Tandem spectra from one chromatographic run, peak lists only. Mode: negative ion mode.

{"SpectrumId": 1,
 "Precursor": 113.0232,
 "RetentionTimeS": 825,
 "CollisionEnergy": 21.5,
 "Mz": [68.9942],
 "intensity": [1.000]}

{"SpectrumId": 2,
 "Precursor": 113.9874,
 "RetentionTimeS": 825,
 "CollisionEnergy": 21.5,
 "Mz": [68.9942, 69.9976, 70.9283, 113.9874],
 "intensity": [1.000, 0.935, 0.280, 0.225]}

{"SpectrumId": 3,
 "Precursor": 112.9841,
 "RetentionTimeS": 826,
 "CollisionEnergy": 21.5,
 "Mz": [68.9942, 112.9841],
 "intensity": [1.000, 0.099]}

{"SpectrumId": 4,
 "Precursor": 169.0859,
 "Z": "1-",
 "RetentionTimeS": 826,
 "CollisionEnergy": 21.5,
 "Mz": [65.0843, 86.9486, 125.0598, 125.0957, 169.0865],
 "intensity": [0.089, 0.080, 0.100, 1.000, 0.466]}

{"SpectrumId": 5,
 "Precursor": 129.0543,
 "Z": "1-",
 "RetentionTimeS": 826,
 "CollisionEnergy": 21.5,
 "Mz": [71.2196, 71.2229, 82.1499, 129.0544],
 "intensity": [1.000, 0.183, 0.182, 0.184]}

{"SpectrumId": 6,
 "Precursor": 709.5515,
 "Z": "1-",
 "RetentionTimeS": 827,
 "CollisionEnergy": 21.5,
 "Mz": [89.9258, 201.1327, 241.2166, 288.2597, 288.2924, 364.3705, 438.2615, 477.0658, 567.7225, 709.5500],
 "intensity": [0.026, 0.028, 0.333, 0.044, 1.000, 0.023, 0.075, 0.023, 0.024, 0.451]}

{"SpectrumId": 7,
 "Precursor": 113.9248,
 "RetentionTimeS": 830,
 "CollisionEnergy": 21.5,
 "Mz": [59.0485, 63.9924, 68.9942, 69.9975, 70.9301, 70.9345, 97.9298, 113.9247],
 "intensity": [0.044, 0.038, 1.000, 0.876, 0.219, 0.092, 0.064, 0.604]}

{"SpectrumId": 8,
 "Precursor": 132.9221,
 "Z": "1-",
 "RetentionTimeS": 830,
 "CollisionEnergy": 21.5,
 "Mz": [100.9320, 115.9192, 116.9192, 132.9220],
 "intensity": [0.051, 1.000, 0.034, 0.192]}

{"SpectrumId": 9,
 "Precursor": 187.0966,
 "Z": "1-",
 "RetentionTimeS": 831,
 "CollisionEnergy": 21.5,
 "Mz": [113.9242, 125.0957, 142.8970, 143.8978, 148.8672, 158.8913, 159.8922, 168.9017, 187.0966],
 "intensity": [0.042, 0.413, 0.058, 0.105, 0.038, 0.083, 0.094, 0.037, 1.000]}

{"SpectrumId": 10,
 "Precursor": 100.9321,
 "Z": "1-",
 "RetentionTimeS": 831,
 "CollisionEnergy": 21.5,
 "Mz": [56.9528, 66.0842, 100.9321],
 "intensity": [0.019, 0.018, 1.000]}

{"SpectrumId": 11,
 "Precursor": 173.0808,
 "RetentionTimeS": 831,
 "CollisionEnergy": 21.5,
 "Mz": [50.9336, 57.0816, 59.0123, 99.9243, 100.0345, 111.0803, 116.9269, 133.9983, 173.0808],
 "intensity": [0.074, 0.055, 0.128, 0.076, 0.057, 0.517, 0.115, 0.061, 1.000]}

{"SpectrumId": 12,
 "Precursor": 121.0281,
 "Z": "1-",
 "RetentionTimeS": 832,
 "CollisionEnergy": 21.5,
 "Mz": [68.9603, 88.0732, 89.9997, 121.0281],
 "intensity": [0.034, 0.036, 0.034, 1.000]}

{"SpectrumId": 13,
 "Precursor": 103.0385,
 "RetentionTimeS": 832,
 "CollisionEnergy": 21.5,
 "Mz": [57.0331, 59.0486, 100.9239, 103.0386],
 "intensity": [1.000, 0.213, 0.154, 0.337]}

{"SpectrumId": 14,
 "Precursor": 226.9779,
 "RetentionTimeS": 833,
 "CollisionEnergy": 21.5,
 "Mz": [56.2350, 71.2207, 85.1613, 112.9841, 183.6878, 191.6047],
 "intensity": [0.040, 0.235, 0.045, 1.000, 0.053, 0.047]}

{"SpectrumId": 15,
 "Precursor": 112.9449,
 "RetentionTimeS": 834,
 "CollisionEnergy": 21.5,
 "Mz": [68.9942],
 "intensity": [1.000]}

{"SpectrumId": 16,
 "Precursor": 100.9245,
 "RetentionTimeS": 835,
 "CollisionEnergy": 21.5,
 "Mz": [53.0148, 58.9336, 100.9245],
 "intensity": [0.049, 0.050, 1.000]}

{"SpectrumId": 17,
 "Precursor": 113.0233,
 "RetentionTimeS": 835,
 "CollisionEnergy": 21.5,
 "Mz": [68.9942],
 "intensity": [1.000]}

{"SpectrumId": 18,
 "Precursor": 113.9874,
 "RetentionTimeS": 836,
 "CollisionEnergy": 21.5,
 "Mz": [57.0454, 59.0487, 68.9942, 69.9975, 70.9278, 97.9298, 110.8577, 113.9876],
 "intensity": [0.027, 0.036, 1.000, 0.784, 0.162, 0.055, 0.029, 0.144]}

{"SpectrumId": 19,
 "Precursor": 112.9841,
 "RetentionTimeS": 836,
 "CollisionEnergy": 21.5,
 "Mz": [68.9942, 112.9841],
 "intensity": [1.000, 0.096]}

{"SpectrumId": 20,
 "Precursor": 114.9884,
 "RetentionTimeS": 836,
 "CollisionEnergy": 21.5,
 "Mz": [50.0234, 68.9942, 71.0485, 88.9089, 99.9243, 101.1156, 114.9878],
 "intensity": [0.062, 0.650, 0.069, 0.061, 1.000, 0.056, 0.075]}

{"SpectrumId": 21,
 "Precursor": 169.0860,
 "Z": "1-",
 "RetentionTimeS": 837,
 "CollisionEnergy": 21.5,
 "Mz": [71.0485, 103.8947, 125.0592, 125.0958, 169.0859],
 "intensity": [0.086, 0.060, 0.081, 1.000, 0.471]}

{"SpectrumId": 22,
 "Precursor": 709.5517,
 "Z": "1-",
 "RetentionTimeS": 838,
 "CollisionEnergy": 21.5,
 "Mz": [241.2168, 288.2924, 438.2616, 709.5514],
 "intensity": [0.326, 1.000, 0.067, 0.468]}

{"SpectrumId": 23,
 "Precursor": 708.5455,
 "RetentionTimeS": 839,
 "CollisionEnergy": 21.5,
 "Mz": [158.9742, 241.2170, 287.2861, 288.2923, 321.2094, 438.2635, 484.3420, 562.2320, 708.5467],
 "intensity": [0.066, 0.265, 1.000, 0.222, 0.024, 0.072, 0.026, 0.030, 0.455]}

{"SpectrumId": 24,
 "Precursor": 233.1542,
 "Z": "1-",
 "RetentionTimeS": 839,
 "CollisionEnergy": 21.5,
 "Mz": [174.8516, 181.9306, 188.9433, 223.1555, 233.1542],
 "intensity": [0.015, 0.013, 0.018, 0.011, 1.000]}

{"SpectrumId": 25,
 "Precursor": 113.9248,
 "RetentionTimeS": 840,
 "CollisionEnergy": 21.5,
 "Mz": [59.0484, 63.9339, 68.9942, 69.9975, 97.9294, 108.8715, 113.9248],
 "intensity": [0.024, 0.025, 1.000, 0.755, 0.051, 0.023, 0.490]}

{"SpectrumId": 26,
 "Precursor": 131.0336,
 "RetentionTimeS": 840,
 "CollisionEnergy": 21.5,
 "Mz": [85.0643, 87.0435, 99.9240, 113.9250, 118.8640, 131.0327],
 "intensity": [0.289, 0.575, 0.447, 1.000, 0.175, 0.171]}

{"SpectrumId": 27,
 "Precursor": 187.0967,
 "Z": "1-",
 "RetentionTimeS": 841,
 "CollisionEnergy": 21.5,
 "Mz": [92.1096, 99.9242, 113.9244, 125.0957, 135.8687, 142.8967, 143.8977, 158.8917, 159.8927, 187.0968],
 "intensity": [0.032, 0.046, 0.043, 0.525, 0.036, 0.089, 0.122, 0.152, 0.234, 1.000]}

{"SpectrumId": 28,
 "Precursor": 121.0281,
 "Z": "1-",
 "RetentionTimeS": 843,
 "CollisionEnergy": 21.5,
 "Mz": [69.2118, 71.1598, 71.1640, 81.8012, 86.0811, 94.0282, 121.0281],
 "intensity": [0.026, 0.066, 0.061, 0.023, 0.026, 0.030, 1.000]}

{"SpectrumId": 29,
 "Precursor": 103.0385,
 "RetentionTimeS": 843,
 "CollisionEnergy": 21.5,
 "Mz": [57.0330, 59.0489, 100.9245, 103.0385],
 "intensity": [1.000, 0.168, 0.146, 0.195]}

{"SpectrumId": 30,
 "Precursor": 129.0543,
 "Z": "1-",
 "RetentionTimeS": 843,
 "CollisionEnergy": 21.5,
 "Mz": [59.8377, 63.6320, 64.1558, 71.2198, 71.2232, 81.2461, 85.0278, 85.1203, 114.5143, 116.7366],
 "intensity": [0.200, 0.204, 0.209, 1.000, 0.264, 0.295, 0.305, 0.217, 0.238, 0.214]}

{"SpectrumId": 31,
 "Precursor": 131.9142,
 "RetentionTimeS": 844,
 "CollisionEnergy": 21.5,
 "Mz": [52.2355, 53.7426, 56.1958, 60.3372, 71.2207, 77.5250, 78.2387, 89.1393, 92.1786, 99.9242, 100.9324, 115.9193, 127.1824],
 "intensity": [0.027, 0.026, 0.025, 0.032, 0.135, 0.025, 0.031, 0.030, 0.030, 0.117, 0.057, 1.000, 0.028]}

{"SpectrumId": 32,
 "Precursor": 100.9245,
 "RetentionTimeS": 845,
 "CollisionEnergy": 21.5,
 "Mz": [57.0330, 61.9659, 100.9245],
 "intensity": [0.049, 0.031, 1.000]}

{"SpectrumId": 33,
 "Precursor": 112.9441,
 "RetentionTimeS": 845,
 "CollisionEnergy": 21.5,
 "Mz": [68.9942],
 "intensity": [1.000]}

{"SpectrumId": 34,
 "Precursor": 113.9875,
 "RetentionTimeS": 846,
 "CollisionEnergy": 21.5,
 "Mz": [58.0481, 68.9942, 69.9975, 70.9490, 70.9526, 97.9296, 113.9873],
 "intensity": [0.024, 1.000, 0.858, 0.136, 0.034, 0.075, 0.191]}

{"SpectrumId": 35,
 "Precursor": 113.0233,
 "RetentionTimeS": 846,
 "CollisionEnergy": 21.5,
 "Mz": [68.9942],
 "intensity": [1.000]}

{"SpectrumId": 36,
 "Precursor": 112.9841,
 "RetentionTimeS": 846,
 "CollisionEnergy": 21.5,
 "Mz": [68.9942, 112.9841],
 "intensity": [1.000, 0.105]}

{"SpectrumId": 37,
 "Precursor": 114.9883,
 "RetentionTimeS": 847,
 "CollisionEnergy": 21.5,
 "Mz": [68.9942, 71.0485, 97.9296, 99.9243],
 "intensity": [0.780, 0.068, 0.157, 1.000]}

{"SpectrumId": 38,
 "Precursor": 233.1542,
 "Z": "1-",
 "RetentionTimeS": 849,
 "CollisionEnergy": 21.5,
 "Mz": [153.9520, 166.8854, 201.9379, 230.8523, 233.1541],
 "intensity": [0.015, 0.013, 0.013, 0.015, 1.000]}

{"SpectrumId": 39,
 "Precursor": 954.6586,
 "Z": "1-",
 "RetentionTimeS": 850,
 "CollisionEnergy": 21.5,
 "Mz": [277.2170, 279.2325, 474.2651, 476.2805, 691.7422, 704.4005, 736.4924, 918.4359],
 "intensity": [0.360, 0.403, 0.027, 0.026, 0.023, 0.021, 1.000, 0.026]}

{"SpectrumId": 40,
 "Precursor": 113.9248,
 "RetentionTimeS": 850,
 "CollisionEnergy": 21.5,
 "Mz": [57.0328, 68.9942, 69.9975, 70.9289, 97.9297, 113.9248],
 "intensity": [0.035, 1.000, 0.814, 0.161, 0.033, 0.510]}

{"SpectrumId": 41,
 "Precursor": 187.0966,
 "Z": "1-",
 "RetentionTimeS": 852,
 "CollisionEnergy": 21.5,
 "Mz": [99.9244, 113.9247, 125.0956, 142.8967, 143.8978, 158.8923, 159.8927, 187.0965],
 "intensity": [0.056, 0.039, 0.440, 0.107, 0.110, 0.140, 0.213, 1.000]}

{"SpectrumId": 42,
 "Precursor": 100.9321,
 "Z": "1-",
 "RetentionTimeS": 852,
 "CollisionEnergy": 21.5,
 "Mz": [57.0332, 100.9321],
 "intensity": [0.019, 1.000]}

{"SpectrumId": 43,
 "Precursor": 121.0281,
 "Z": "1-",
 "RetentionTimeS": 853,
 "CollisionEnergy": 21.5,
 "Mz": [77.0010, 90.9019, 104.8594, 121.0281],
 "intensity": [0.031, 0.033, 0.032, 1.000]}

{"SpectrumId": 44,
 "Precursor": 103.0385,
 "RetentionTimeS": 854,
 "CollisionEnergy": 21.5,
 "Mz": [57.0330, 59.0487, 69.0546, 69.0588, 100.9243, 103.0386],
 "intensity": [0.250, 0.080, 1.000, 0.174, 0.059, 0.116]}

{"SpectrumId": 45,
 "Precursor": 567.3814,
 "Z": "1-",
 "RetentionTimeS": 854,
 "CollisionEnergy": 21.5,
 "Mz": [63.0436, 126.0119, 501.3222, 521.3358, 567.3819],
 "intensity": [0.049, 0.023, 0.026, 0.122, 1.000]}

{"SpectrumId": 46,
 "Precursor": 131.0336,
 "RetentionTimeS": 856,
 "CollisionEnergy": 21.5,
 "Mz": [53.0182, 53.0218, 63.0964, 85.0642, 87.0435, 99.9238, 113.9244, 131.0335],
 "intensity": [0.282, 0.292, 0.259, 0.365, 0.721, 0.633, 1.000, 0.367]}

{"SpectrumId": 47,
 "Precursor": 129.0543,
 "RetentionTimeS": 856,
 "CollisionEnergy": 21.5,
 "Mz": [68.8000, 71.2101, 71.2142, 85.0279, 110.0038, 116.3307, 116.5618],
 "intensity": [0.488, 0.988, 1.000, 0.977, 0.470, 0.550, 0.434]}

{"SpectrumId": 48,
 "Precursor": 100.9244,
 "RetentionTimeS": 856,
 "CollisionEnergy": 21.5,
 "Mz": [69.8895, 89.9397, 100.9245],
 "intensity": [0.039, 0.041, 1.000]}

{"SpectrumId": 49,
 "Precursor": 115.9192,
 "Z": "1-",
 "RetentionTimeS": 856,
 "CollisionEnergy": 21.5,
 "Mz": [70.9290, 70.9334, 99.9243, 115.9193],
 "intensity": [0.016, 0.008, 0.098, 1.000]}

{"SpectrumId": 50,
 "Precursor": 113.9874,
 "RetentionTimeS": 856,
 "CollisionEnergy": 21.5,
 "Mz": [68.9942, 69.9975, 70.9492, 97.9298, 113.9877],
 "intensity": [1.000, 0.949, 0.233, 0.094, 0.235]}

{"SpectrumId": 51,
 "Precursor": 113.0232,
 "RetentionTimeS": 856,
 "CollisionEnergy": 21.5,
 "Mz": [68.9942],
 "intensity": [1.000]}

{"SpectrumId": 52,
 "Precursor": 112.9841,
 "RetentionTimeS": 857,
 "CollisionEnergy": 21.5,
 "Mz": [68.9942, 112.9841],
 "intensity": [1.000, 0.105]}

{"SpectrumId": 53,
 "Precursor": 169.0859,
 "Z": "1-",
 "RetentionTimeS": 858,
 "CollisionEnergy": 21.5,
 "Mz": [71.0484, 118.0183, 125.0957, 169.0858],
 "intensity": [0.084, 0.062, 1.000, 0.401]}

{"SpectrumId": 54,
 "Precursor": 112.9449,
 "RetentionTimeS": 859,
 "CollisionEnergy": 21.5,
 "Mz": [68.9942],
 "intensity": [1.000]}

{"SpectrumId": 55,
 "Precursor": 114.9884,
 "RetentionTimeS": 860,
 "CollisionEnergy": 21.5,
 "Mz": [57.0483, 62.9376, 68.9942, 99.9242],
 "intensity": [0.058, 0.066, 0.674, 1.000]}

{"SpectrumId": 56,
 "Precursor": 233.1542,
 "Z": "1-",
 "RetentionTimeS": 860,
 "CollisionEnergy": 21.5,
 "Mz": [183.2111, 188.9410, 216.8735, 233.1541],
 "intensity": [0.014, 0.014, 0.011, 1.000]}

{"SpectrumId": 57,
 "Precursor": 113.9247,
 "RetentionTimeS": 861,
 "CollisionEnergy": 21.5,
 "Mz": [68.9942, 69.9975, 97.9294, 113.9247],
 "intensity": [1.000, 0.962, 0.070, 0.578]}

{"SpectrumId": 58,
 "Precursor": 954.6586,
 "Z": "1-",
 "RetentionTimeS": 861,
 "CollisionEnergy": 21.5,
 "Mz": [70.0302, 70.0344, 277.2169, 279.2326, 474.2632, 476.2777, 736.4922],
 "intensity": [0.136, 0.024, 0.367, 0.382, 0.032, 0.037, 1.000]}

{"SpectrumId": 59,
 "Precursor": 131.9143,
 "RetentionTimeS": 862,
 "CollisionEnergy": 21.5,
 "Mz": [53.0166, 70.0450, 74.9577, 99.9242, 100.9323, 115.9192],
 "intensity": [0.031, 0.031, 0.030, 0.134, 0.065, 1.000]}

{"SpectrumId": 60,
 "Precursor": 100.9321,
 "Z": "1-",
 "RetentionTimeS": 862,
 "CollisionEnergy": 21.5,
 "Mz": [99.9243, 100.0276, 100.9016, 100.9245, 100.9321, 101.0046],
 "intensity": [0.389, 0.016, 0.013, 0.438, 1.000, 0.015]}

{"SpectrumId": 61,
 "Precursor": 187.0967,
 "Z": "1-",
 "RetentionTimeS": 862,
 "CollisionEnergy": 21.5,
 "Mz": [99.9242, 125.0957, 142.8966, 143.8978, 158.8919, 159.8930, 161.0895, 187.0966],
 "intensity": [0.056, 0.432, 0.086, 0.091, 0.131, 0.148, 0.040, 1.000]}

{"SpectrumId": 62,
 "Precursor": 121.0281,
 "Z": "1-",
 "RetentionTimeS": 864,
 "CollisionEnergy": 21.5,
 "Mz": [50.4586, 51.3495, 56.4866, 68.5316, 68.7447, 70.0983, 82.7760, 97.2666, 121.0280],
 "intensity": [0.029, 0.040, 0.032, 0.029, 0.034, 0.369, 0.035, 0.031, 1.000]}

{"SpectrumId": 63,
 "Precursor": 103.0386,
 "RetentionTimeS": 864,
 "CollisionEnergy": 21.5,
 "Mz": [57.0331, 59.0485, 100.9244, 103.0385],
 "intensity": [1.000, 0.226, 0.145, 0.277]}

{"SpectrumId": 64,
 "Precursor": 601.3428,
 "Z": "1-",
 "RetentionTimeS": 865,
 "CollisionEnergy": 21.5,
 "Mz": [62.9260, 353.2485, 519.3235, 565.3668],
 "intensity": [0.038, 0.043, 0.044, 1.000]}

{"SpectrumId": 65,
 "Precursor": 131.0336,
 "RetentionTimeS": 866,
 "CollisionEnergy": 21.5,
 "Mz": [60.9650, 68.9748, 68.9790, 87.0436, 99.9242, 113.9248, 131.0333],
 "intensity": [0.051, 0.737, 1.000, 0.177, 0.151, 0.260, 0.103]}

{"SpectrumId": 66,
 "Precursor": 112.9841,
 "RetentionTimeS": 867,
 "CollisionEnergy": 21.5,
 "Mz": [68.9942, 112.9841],
 "intensity": [1.000, 0.101]}

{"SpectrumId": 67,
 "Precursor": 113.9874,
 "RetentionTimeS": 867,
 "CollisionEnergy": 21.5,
 "Mz": [59.0484, 68.9942, 69.9975, 70.9482, 70.9524, 97.9300, 113.9875],
 "intensity": [0.029, 1.000, 0.876, 0.044, 0.098, 0.051, 0.203]}

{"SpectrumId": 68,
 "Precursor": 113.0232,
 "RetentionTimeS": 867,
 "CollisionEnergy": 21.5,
 "Mz": [68.9942],
 "intensity": [1.000]}

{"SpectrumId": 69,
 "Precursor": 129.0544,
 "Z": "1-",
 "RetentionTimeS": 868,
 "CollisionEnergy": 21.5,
 "Mz": [70.3283, 77.0898, 78.3414, 81.1962, 81.7456, 85.0280, 97.2692, 107.8913, 113.6324],
 "intensity": [1.000, 0.099, 0.086, 0.095, 0.127, 0.193, 0.095, 0.102, 0.115]}

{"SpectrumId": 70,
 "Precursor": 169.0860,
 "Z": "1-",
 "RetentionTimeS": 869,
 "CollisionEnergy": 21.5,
 "Mz": [59.0599, 71.0485, 125.0958, 169.0852],
 "intensity": [0.071, 0.086, 1.000, 0.332]}

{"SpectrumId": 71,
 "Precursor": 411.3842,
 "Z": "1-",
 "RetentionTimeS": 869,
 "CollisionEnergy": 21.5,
 "Mz": [97.2639, 411.3840],
 "intensity": [0.010, 1.000]}

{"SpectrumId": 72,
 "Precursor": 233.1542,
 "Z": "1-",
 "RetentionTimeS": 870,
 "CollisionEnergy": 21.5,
 "Mz": [60.9955, 63.0115, 83.0487, 88.0996, 90.0442, 100.8881, 107.8517, 139.1765, 176.8357, 188.9417, 233.1541],
 "intensity": [0.012, 0.012, 0.025, 0.011, 0.011, 0.014, 0.012, 0.011, 0.012, 0.019, 1.000]}

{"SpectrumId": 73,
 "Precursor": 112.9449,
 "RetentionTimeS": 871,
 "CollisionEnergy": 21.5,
 "Mz": [68.9942],
 "intensity": [1.000]}

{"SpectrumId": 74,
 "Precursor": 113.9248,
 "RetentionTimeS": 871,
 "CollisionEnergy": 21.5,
 "Mz": [59.0485, 68.9941, 69.9975, 70.9131, 97.9298, 113.9248],
 "intensity": [0.030, 1.000, 0.947, 0.156, 0.043, 0.369]}

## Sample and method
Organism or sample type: Solanum lycopersicum
Acquired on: Thermo Q Exactive Plus Orbitrap
Study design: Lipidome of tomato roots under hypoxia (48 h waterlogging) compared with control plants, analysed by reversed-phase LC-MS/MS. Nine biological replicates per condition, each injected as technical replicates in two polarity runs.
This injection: method: C30 reversed phase, negative mode; material: roots; strain: Moneymaker; extract: isopropanol/chloroform/methanol lipid extraction; treatment: hypoxia (48 h waterlogging)
Dataset: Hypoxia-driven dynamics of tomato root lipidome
